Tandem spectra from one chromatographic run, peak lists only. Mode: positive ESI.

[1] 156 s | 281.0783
#Product m/z	I(rel)
111.046	9
120.082	9
121.030	20
147.121	13
155.057	9
163.057	9
191.034	11
207.063	8
226.082	12
229.128	11
234.076	10
253.116	9
263.093	12
268.104	11
270.079	12
271.121	8
279.193	13
281.076	100

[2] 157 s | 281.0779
#Product m/z	I(rel)
81.067	15
95.082	11
120.088	12
162.058	11
168.081	12
169.114	9
171.083	9
172.082	13
176.042	13
180.041	10
187.037	13
197.989	13
203.070	27
225.947	12
243.100	10
263.085	26
264.092	10
281.074	100

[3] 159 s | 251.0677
#Product m/z	I(rel)
85.028	19
98.974	41
120.044	19
121.026	18
132.090	18
139.080	19
144.025	20
158.995	18
161.057	30
162.083	21
166.989	21
171.081	18
175.036	41
189.056	46
193.049	24
215.153	22
235.058	18
251.068	100

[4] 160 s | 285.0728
#Product m/z	I(rel)
141.040	3
147.084	3
163.110	3
174.946	3
179.023	3
181.073	5
191.146	4
192.108	3
193.054	4
197.087	4
210.090	4
225.019	3
229.086	7
229.128	3
242.120	3
261.050	6
266.112	6
285.074	100

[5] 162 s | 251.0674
#Product m/z	I(rel)
100.083	16
114.947	18
115.054	16
131.079	20
147.064	14
147.112	14
158.996	27
175.040	32
176.070	19
193.078	19
203.027	18
203.138	19
217.086	29
219.070	21
233.078	15
235.099	15
235.169	26
251.070	100

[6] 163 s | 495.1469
#Product m/z	I(rel)
147.048	1
175.036	3
176.043	1
193.154	1
203.071	2
207.066	9
208.069	2
221.080	1
222.075	1
229.087	4
243.065	2
247.099	3
349.088	3
391.098	3
409.111	53
410.115	11
411.110	2
495.148	100

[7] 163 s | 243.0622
#Product m/z	I(rel)
105.033	4
128.061	7
131.049	32
159.039	8
173.057	6
175.037	6
187.039	9
189.054	71
190.054	7
200.070	4
201.052	18
201.082	4
212.092	3
213.052	6
227.072	4
241.050	4
241.106	12
243.063	100

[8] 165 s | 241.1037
#Product m/z	I(rel)
131.049	5
145.068	3
159.045	7
172.989	3
173.056	7
175.002	3
175.038	4
177.052	4
181.081	3
187.035	3
189.055	11
197.080	4
199.036	3
200.070	6
201.055	9
212.082	7
222.088	7
241.104	100

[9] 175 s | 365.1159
#Product m/z	I(rel)
174.053	16
175.038	2
175.060	3
186.052	2
198.088	2
202.050	3
202.085	4
207.063	3
216.102	7
217.107	2
226.086	5
244.096	100
245.099	11
246.103	3
365.116	9

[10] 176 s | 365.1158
#Product m/z	I(rel)
91.053	4
119.048	6
121.027	5
137.060	10
147.045	5
163.074	6
174.054	12
175.037	10
186.051	5
202.084	17
204.778	4
207.066	13
216.102	14
223.097	7
226.086	8
244.096	100
245.099	17
365.113	15

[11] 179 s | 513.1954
#Product m/z	I(rel)
145.044	4
159.117	4
190.086	8
206.081	22
245.081	7
251.067	3
259.099	7
281.076	4
282.086	4
352.137	5
365.162	4
367.133	5
409.145	6
427.157	69
428.162	14
429.165	3
511.227	4
513.194	100

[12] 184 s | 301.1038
#Product m/z	I(rel)
175.038	14
176.041	10
180.092	11
184.076	7
200.102	12
212.104	10
225.111	7
228.101	20
229.035	7
231.100	11
240.104	8
242.120	8
254.152	10
259.098	9
264.136	9
282.150	14
299.158	8
301.104	100

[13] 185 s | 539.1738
#Product m/z	I(rel)
85.028	12
109.029	7
134.060	15
147.044	12
175.038	28
191.031	7
203.071	7
207.066	10
221.041	20
229.081	8
245.079	100
246.085	13
247.089	10
275.090	30
281.076	25
293.102	27
293.172	15
299.091	9

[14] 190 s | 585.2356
#Product m/z	I(rel)
119.085	31
147.115	29
175.040	30
177.054	33
206.079	70
207.065	46
218.116	34
234.109	29
259.096	30
327.157	96
328.162	32
409.233	46
427.249	61
445.259	100
463.270	52
505.284	49
543.229	37
583.148	35

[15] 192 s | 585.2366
#Product m/z	I(rel)
131.084	23
167.073	22
175.039	44
197.134	21
207.063	100
242.116	41
243.134	23
259.099	36
274.073	38
283.204	25
317.176	23
327.158	80
349.141	41
369.120	25
427.241	26
445.261	36
463.266	25
505.280	44

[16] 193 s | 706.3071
#Product m/z	I(rel)
119.048	8
147.045	7
175.038	26
176.042	5
188.092	8
207.065	100
208.070	15
212.105	8
226.123	5
284.163	5
302.179	6
351.112	6
369.117	16
640.276	6
670.285	9
671.291	5
688.305	6
688.400	7

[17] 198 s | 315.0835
#Product m/z	I(rel)
97.028	9
131.046	8
136.042	10
147.120	9
168.079	10
176.051	8
192.077	8
200.109	11
212.110	12
213.092	11
215.069	11
244.100	10
295.131	13
299.126	10
313.090	9
313.135	17
313.174	11
315.085	100

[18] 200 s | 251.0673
#Product m/z	I(rel)
91.052	10
95.084	14
105.031	8
119.082	9
126.042	12
137.062	14
158.068	9
159.004	16
163.108	7
165.025	12
167.106	9
171.115	8
178.013	8
193.155	9
211.044	7
221.083	7
239.024	8
251.067	100

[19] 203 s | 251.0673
#Product m/z	I(rel)
105.034	48
109.099	13
121.028	15
123.040	17
131.045	15
133.061	20
145.073	24
149.051	18
164.069	19
164.967	22
165.131	17
166.049	100
191.055	15
199.072	17
200.105	17
233.114	17
249.148	17
251.070	73

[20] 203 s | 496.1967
#Product m/z	I(rel)
147.045	20
151.076	13
159.080	16
172.075	13
175.040	35
202.084	20
207.065	34
208.070	25
208.100	13
230.117	17
231.104	24
239.110	12
259.093	15
265.085	13
272.130	18
335.093	14
494.332	15
496.196	100

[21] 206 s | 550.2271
#Product m/z	I(rel)
134.060	4
167.070	10
177.050	3
188.070	81
189.072	9
201.055	3
207.064	11
213.054	3
224.106	3
244.133	100
245.137	17
246.133	3
335.090	3
355.117	5
367.120	7
368.120	4
548.203	4
550.228	7

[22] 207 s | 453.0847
#Product m/z	I(rel)
175.039	14
187.039	9
203.070	100
204.073	13
245.080	32
246.085	5

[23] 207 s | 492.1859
#Product m/z	I(rel)
134.061	3
147.118	2
160.075	2
177.063	3
188.070	85
189.073	11
190.080	3
211.072	4
229.085	9
242.079	3
244.132	100
245.135	15
265.087	3
267.107	5
281.081	4
285.109	3
489.132	3
490.173	3

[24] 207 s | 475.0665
#Product m/z	I(rel)
126.999	5
127.036	3
175.039	7
187.037	3
203.075	7
217.122	5
229.087	13
231.101	4
251.068	10
267.061	14
269.079	5
285.077	5
312.164	5
313.141	3
371.056	6
472.139	5
473.142	3
475.067	100

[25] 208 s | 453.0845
#Product m/z	I(rel)
175.039	17
176.040	4
187.037	12
203.069	100
204.073	16
229.084	4
245.081	25
246.081	2
288.091	3

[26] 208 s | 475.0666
#Product m/z	I(rel)
131.084	8
147.042	10
175.037	26
185.079	12
190.078	8
203.069	17
207.077	8
229.085	57
230.095	11
231.100	18
245.086	9
251.071	30
312.163	10
343.056	9
371.058	15
459.269	27
473.147	11
475.066	100

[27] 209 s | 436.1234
#Product m/z	I(rel)
145.062	3
175.037	3
187.077	2
190.060	2
190.085	17
191.089	2
193.089	3
207.065	4
212.066	7
231.051	7
232.052	3
251.073	2
274.071	100
275.074	14
399.159	5
400.162	3
417.178	2
436.124	67

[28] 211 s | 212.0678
#Product m/z	I(rel)
84.093	4
91.058	3
111.083	5
117.068	3
119.084	4
135.117	3
142.028	4
163.036	5
165.065	3
167.037	5
175.108	3
185.046	4
193.084	4
194.041	5
197.054	8
198.078	3
200.078	3
212.067	100

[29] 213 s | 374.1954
#Product m/z	I(rel)
144.080	4
172.077	8
200.068	6
202.085	32
216.104	4
222.090	4
230.117	37
231.121	8
232.097	4
244.132	5
272.128	35
273.131	5
340.668	7
354.655	29
355.156	17
362.673	5
367.658	5
374.196	100

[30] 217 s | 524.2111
#Product m/z	I(rel)
176.072	3
184.073	4
189.055	4
198.055	3
207.062	5
226.085	100
227.088	21
244.100	7
256.134	5
259.095	5
271.093	9
277.104	5
281.078	3
286.106	5
344.150	22
345.150	11
362.160	11
376.665	5

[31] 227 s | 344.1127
#Product m/z	I(rel)
190.086	7
227.059	6
238.074	4
251.060	6
255.057	5
256.098	5
258.040	24
266.080	41
267.081	6
286.035	10
288.083	23
289.085	5
300.049	8
301.058	26
316.080	13
329.087	20
330.091	6
344.114	100

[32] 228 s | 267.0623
#Product m/z	I(rel)
156.080	2
192.078	3
193.087	3
206.095	5
207.106	5
208.082	2
220.076	3
221.079	2
222.125	2
224.105	2
232.110	2
234.122	2
238.086	3
248.143	1
249.836	1
250.123	25
251.130	2
267.063	100

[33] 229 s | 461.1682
#Product m/z	I(rel)
159.067	6
187.062	3
205.072	4
220.096	43
221.100	3
242.079	100
243.081	11

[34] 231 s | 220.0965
#Product m/z	I(rel)
109.099	1
119.087	1
130.064	6
131.072	4
158.058	1
159.067	41
160.069	7
162.054	7
176.071	10
186.056	4
187.062	13
188.068	4
190.050	2
201.161	2
204.065	4
205.074	18
206.080	3
220.098	100

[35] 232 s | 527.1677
#Product m/z	I(rel)
131.049	8
243.102	4
264.136	6
267.063	17
268.066	3
269.074	2
277.173	3
281.077	11
282.083	2
283.094	100
284.097	19
284.131	3

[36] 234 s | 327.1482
#Product m/z	I(rel)
175.039	13
183.079	23
197.096	13
203.032	17
211.075	19
213.049	11
213.074	15
223.096	19
227.070	12
239.070	99
241.050	33
243.103	14
253.084	15
259.095	23
271.094	100
272.099	13
285.113	64
297.112	58

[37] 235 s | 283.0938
#Product m/z	I(rel)
81.032	16
128.064	6
152.057	3
154.037	3
154.130	3
156.080	36
168.085	4
184.078	3
186.087	4
198.089	14
213.039	100
214.044	15
226.085	6
226.119	3
250.122	7
254.083	4
268.137	4
283.094	97

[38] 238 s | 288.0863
#Product m/z	I(rel)
188.033	3
202.049	2
217.047	6
227.058	6
228.060	3
229.086	3
230.044	19
231.049	4
244.061	4
245.072	2
255.053	13
256.053	3
258.038	25
259.045	2
272.056	2
273.063	50
274.065	8
288.087	100

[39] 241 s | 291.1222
#Product m/z	I(rel)
147.045	13
161.060	15
199.059	13
203.032	17
217.051	36
219.067	11
229.090	10
230.053	16
231.046	20
233.109	11
245.079	29
249.070	31
251.066	65
256.049	12
259.042	24
259.094	22
289.091	47
291.123	100

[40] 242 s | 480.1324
#Product m/z	I(rel)
119.085	5
157.061	6
172.075	6
188.066	5
193.082	6
200.106	5
202.084	11
239.093	10
243.104	6
245.134	6
249.073	34
250.077	9
251.066	15
272.128	100
273.131	13
411.255	5
477.139	5
480.133	17

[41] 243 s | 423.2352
#Product m/z	I(rel)
109.108	3
145.063	3
145.104	3
167.066	3
180.141	2
183.075	2
201.025	2
201.106	2
286.038	2
350.094	3
363.226	3
377.230	3
379.246	11
380.251	4
400.139	2
405.214	3
421.218	18
423.236	100

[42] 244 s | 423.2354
#Product m/z	I(rel)
135.046	3
167.076	3
171.083	2
187.072	3
203.053	2
212.029	3
214.129	2
227.055	2
243.111	2
288.189	2
331.090	2
361.231	2
377.231	2
379.244	6
380.250	4
421.122	3
421.218	30
423.235	100

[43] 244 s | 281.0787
#Product m/z	I(rel)
78.920	11
121.095	12
123.083	13
133.098	11
140.064	11
147.111	16
168.078	10
181.109	12
209.076	12
220.109	11
222.089	14
226.125	17
234.090	14
236.135	20
253.105	15
259.058	13
263.170	11
281.080	100

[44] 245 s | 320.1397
#Product m/z	I(rel)
85.065	5
130.065	33
150.054	4
162.054	7
191.081	11
220.100	4
231.090	6
232.098	19
236.105	5
259.097	4
263.116	72
264.119	10
281.083	9
288.048	7
303.070	9
305.112	5
318.092	5
320.140	100

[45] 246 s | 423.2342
#Product m/z	I(rel)
146.060	1
158.058	1
193.086	2
200.108	5
201.110	5
207.063	2
213.099	1
219.111	2
256.134	1
284.172	2
333.168	2
361.230	4
379.242	11
403.211	1
405.224	4
421.117	1
421.217	25
423.236	100

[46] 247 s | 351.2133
#Product m/z	I(rel)
81.071	1
121.103	1
151.115	1
161.060	1
195.065	1
231.076	1
236.111	1
244.147	1
272.126	1
280.061	1
296.109	1
297.257	1
311.082	1
312.008	1
331.190	1
349.138	18
349.214	1
351.214	100

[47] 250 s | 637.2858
#Product m/z	I(rel)
167.070	15
207.063	17
273.064	40
285.112	24
288.087	100
289.093	22
312.117	14
328.122	18
330.113	15
349.145	18
351.214	28
371.184	16
415.216	18
457.228	16
475.234	20
577.266	17
635.264	15
637.282	22

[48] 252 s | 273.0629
#Product m/z	I(rel)
85.085	5
144.078	5
172.075	14
183.068	6
191.034	6
192.081	8
202.086	25
203.095	7
214.918	7
216.067	17
219.029	27
224.108	19
226.088	7
245.061	5
245.073	5
256.132	11
257.069	11
273.062	100

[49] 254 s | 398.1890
#Product m/z	I(rel)
117.066	6
123.063	4
139.076	7
150.094	6
167.013	5
167.071	6
177.006	6
185.094	6
230.116	5
255.117	5
305.142	5
318.656	5
323.187	5
375.684	6
384.197	6
392.149	6
396.111	7
398.189	100

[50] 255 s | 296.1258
#Product m/z	I(rel)
81.068	3
95.081	2
98.103	2
117.070	3
119.082	2
135.080	2
143.086	2
144.042	2
147.043	13
193.119	2
194.095	5
203.179	2
217.120	4
278.111	4
278.179	3
279.231	2
280.128	3
296.125	100

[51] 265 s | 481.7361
#Product m/z	I(rel)
131.053	3
223.094	10
251.066	7
355.149	2
402.192	3
411.196	5
415.199	2
418.210	3
458.730	4
459.236	4
466.736	7
467.236	6
467.735	6
472.729	9
473.228	7
473.739	3
474.737	4
481.737	100

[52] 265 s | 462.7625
#Product m/z	I(rel)
86.096	100
136.076	13
155.079	7
160.051	9
224.101	9
233.127	12
252.135	12
261.128	9
294.147	8
311.175	7
321.154	16
338.193	7
339.164	19
400.116	17
401.116	7
424.253	8
434.239	7
452.246	8

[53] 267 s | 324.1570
#Product m/z	I(rel)
105.033	18
157.066	4
175.043	3
203.033	3
211.073	4
217.049	5
239.069	11
241.047	6
241.079	3
253.082	4
255.065	6
270.091	3
271.094	14
281.077	7
285.114	14
297.110	13
322.105	3
324.158	100

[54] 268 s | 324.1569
#Product m/z	I(rel)
105.032	80
106.037	6
155.047	3
160.076	3
173.085	4
202.123	17
229.049	4
239.070	21
241.054	9
243.065	4
253.079	4
255.061	6
271.094	20
281.077	11
285.108	16
297.110	22
306.142	6
324.156	100

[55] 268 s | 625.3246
#Product m/z	I(rel)
145.025	5
147.116	5
181.088	12
207.067	8
228.114	6
243.096	8
259.097	6
284.162	5
302.174	6
320.193	7
323.090	19
324.088	7
324.156	100
325.161	8
327.160	6
385.126	6
622.027	20
623.180	6

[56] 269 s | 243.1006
#Product m/z	I(rel)
131.050	18
143.046	5
150.056	7
153.027	5
159.045	7
161.056	6
173.059	5
173.096	6
175.037	23
177.054	6
185.058	10
187.034	14
189.056	62
201.045	11
201.089	5
212.083	5
227.057	7
243.103	100

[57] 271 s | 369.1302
#Product m/z	I(rel)
86.095	5
125.096	8
157.098	6
185.097	5
207.070	12
216.069	5
245.139	5
256.059	6
266.068	6
278.107	5
300.093	6
343.179	7
349.233	7
350.100	8
354.214	5
367.121	6
367.160	6
369.130	100

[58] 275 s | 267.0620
#Product m/z	I(rel)
105.051	10
115.051	7
115.074	9
121.033	8
121.065	9
121.098	9
125.094	15
131.089	7
163.065	8
167.070	16
180.082	12
194.095	10
234.118	8
237.158	10
245.090	10
247.882	9
264.095	11
267.064	100

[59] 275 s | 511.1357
#Product m/z	I(rel)
123.042	16
135.079	17
165.056	13
245.084	10
251.069	21
256.134	69
257.135	11
267.064	100
267.103	10
268.065	23
281.079	50
285.076	15
413.222	14
413.724	13
427.222	31
427.722	21
509.211	25
511.137	40

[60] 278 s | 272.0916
#Product m/z	I(rel)
172.038	4
202.086	2
211.064	5
214.050	25
215.072	2
218.083	3
228.063	4
229.072	2
239.058	5
242.044	28
243.046	3
256.061	2
257.069	100
258.071	13
272.092	94

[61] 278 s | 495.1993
#Product m/z	I(rel)
135.080	2
186.092	2
197.100	2
235.118	2
244.061	6
245.082	3
256.133	2
259.097	2
267.062	2
272.056	7
273.063	2
330.042	2
407.259	2
446.219	2
451.205	2
457.166	6
458.166	4
495.200	100

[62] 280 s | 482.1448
#Product m/z	I(rel)
188.070	5
205.047	3
216.063	3
229.040	3
229.087	5
240.068	3
244.060	72
245.062	20
251.067	57
252.072	14
256.130	4
257.066	3
259.094	15
272.055	95
273.060	16
275.077	3
464.135	6
482.144	100

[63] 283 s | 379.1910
#Product m/z	I(rel)
95.010	5
113.059	4
147.118	2
159.008	100
160.013	4
161.004	2
164.152	3
203.030	2
203.186	2
248.130	3
257.089	4
277.181	3
313.143	20
314.141	4
337.096	3
377.202	3
377.230	3
379.193	14

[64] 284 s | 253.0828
#Product m/z	I(rel)
75.019	4
87.082	11
91.053	6
105.032	5
106.064	3
107.049	3
118.063	3
125.094	6
134.059	7
135.069	14
166.086	64
178.086	9
183.063	5
203.129	3
204.134	4
205.048	4
212.021	3
253.084	100

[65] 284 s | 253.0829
#Product m/z	I(rel)
87.079	10
105.031	2
107.048	17
108.050	2
135.067	7
136.069	3
166.085	100
167.092	8
175.113	3
178.088	6
203.130	2
234.148	7
253.084	51

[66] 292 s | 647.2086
#Product m/z	I(rel)
134.059	100
152.068	38
159.027	8
166.050	10
203.075	7
234.113	10
287.081	13
302.105	30
343.103	7
345.241	14
349.143	32
350.150	11
399.156	60
400.161	20
422.127	8
482.159	9
607.322	8
647.211	87

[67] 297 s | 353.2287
#Product m/z	I(rel)
137.059	4
177.057	5
177.087	3
195.065	12
199.037	3
213.011	3
229.053	3
251.163	3
288.020	3
288.088	3
295.071	3
299.064	4
310.090	3
325.121	3
335.188	3
346.058	8
351.211	5
353.230	100

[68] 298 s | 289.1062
#Product m/z	I(rel)
134.047	7
190.024	15
191.100	9
203.032	22
204.039	8
205.052	8
210.093	8
229.087	22
231.025	10
233.042	95
234.046	32
247.061	52
248.063	18
251.063	11
259.091	9
273.061	73
274.067	8
289.108	100

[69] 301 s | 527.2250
#Product m/z	I(rel)
167.068	4
213.053	3
228.064	3
239.057	2
242.044	2
257.067	4
259.097	4
267.063	3
267.100	3
272.091	22
273.090	4
281.078	9
299.084	4
457.075	2
514.163	2
524.136	3
525.152	8
527.226	100

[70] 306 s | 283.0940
#Product m/z	I(rel)
123.081	6
147.042	3
159.047	3
168.079	3
173.060	5
175.039	27
189.054	4
201.054	10
213.051	3
241.085	3
243.102	24
244.106	3
255.048	4
266.155	6
267.102	41
273.057	4
273.077	4
283.095	100

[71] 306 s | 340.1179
#Product m/z	I(rel)
239.060	2
240.066	2
258.079	1
259.045	4
260.047	1
267.051	4
268.057	4
270.074	3
274.071	9
282.075	12
283.080	1
286.071	2
310.071	23
311.071	3
324.092	2
325.097	9
326.099	2
340.118	100

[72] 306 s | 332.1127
#Product m/z	I(rel)
191.036	3
230.046	8
242.042	4
246.074	3
247.094	4
256.067	5
258.039	7
259.050	7
269.032	5
274.067	5
284.057	4
287.035	3
302.066	100
303.069	15
317.090	24
318.088	6
330.139	4
332.114	87

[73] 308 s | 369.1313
#Product m/z	I(rel)
135.046	5
213.053	6
233.079	7
275.192	5
296.081	7
298.072	7
300.083	5
335.259	6
338.099	18
339.102	5
349.236	12
351.121	39
352.123	14
353.127	6
367.119	7
367.152	7
367.248	8
369.134	100

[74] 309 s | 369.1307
#Product m/z	I(rel)
95.085	2
131.083	2
135.043	9
135.113	3
159.115	2
209.023	6
222.126	2
282.075	2
333.252	4
349.257	2
351.119	57
352.123	8
352.192	4
354.142	3
367.116	2
367.216	2
367.248	3
369.131	100

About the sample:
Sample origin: Citrus sinensis
Mass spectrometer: maXis 4G
Preparation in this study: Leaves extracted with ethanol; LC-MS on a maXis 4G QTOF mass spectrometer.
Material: leaf
Extract: ethanol
Method: maXis 4G LC-MS
Project: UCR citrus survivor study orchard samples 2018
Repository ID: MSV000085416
